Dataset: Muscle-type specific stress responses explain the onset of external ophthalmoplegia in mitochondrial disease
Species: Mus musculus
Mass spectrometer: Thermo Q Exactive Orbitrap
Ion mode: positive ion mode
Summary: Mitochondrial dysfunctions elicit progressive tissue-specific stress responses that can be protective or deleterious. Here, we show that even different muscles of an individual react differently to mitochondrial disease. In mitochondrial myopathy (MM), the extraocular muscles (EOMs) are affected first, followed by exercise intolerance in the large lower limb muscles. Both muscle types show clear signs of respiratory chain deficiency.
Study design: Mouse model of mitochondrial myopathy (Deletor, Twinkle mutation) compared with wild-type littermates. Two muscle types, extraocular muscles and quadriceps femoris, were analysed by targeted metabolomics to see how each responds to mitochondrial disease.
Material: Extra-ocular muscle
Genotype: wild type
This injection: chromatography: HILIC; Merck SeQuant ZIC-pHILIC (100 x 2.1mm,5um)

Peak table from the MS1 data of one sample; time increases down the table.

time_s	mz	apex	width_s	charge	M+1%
466	187.037	3.8e5	20	-	-
468	118.093	7.0e5	19	-	-
469	118.080	1.1e6	14	-	-
469	118.099	8.1e5	5	-	-
469	321.202	7.7e5	19	-	-
469	118.051	7.6e5	8	-	-
469	118.073	6.2e5	10	-	-
469	203.049	2.5e5	19	-	-
470	144.138	1.2e6	26	-	-
470	137.040	8.7e5	7	-	-
470	386.167	4.3e5	16	-	-
471	235.165	1.7e6	15	-	-
472	202.119	3.6e5	20	-	-
472	480.175	3.4e5	38	-	-
472	398.166	2.3e5	13	-	-
473	118.074	5.7e5	13	-	-
475	118.095	6.0e5	15	-	-
475	118.097	3.5e5	21	-	-
475	118.105	3.2e5	13	-	-
475	118.222	2.9e5	19	-	-
475	173.128	2.6e5	12	-	-
475	118.067	2.5e5	12	-	-
476	118.092	1.8e6	19	-	-
476	119.083	1.7e6	17	-	-
476	193.143	4.1e5	34	-	-
476	178.072	3.4e5	23	-	-
476	212.100	2.4e5	6	-	-
476	59.684	2.1e5	15	-	-
477	269.102	5.2e5	16	-	-
477	314.146	5.1e5	22	-	-
478	118.122	5.2e5	6	-	-
478	166.096	2.1e5	16	-	-
478	432.172	1.6e5	9	-	-
478	73.028	1.3e5	16	-	-
479	182.102	1.4e6	22	-	-
479	270.085	9.4e5	21	-	-
479	165.076	4.0e5	22	-	-
479	191.111	1.6e5	9	-	-
480	119.084	1.2e6	14	-	-
480	59.684	4.0e5	14	-	-
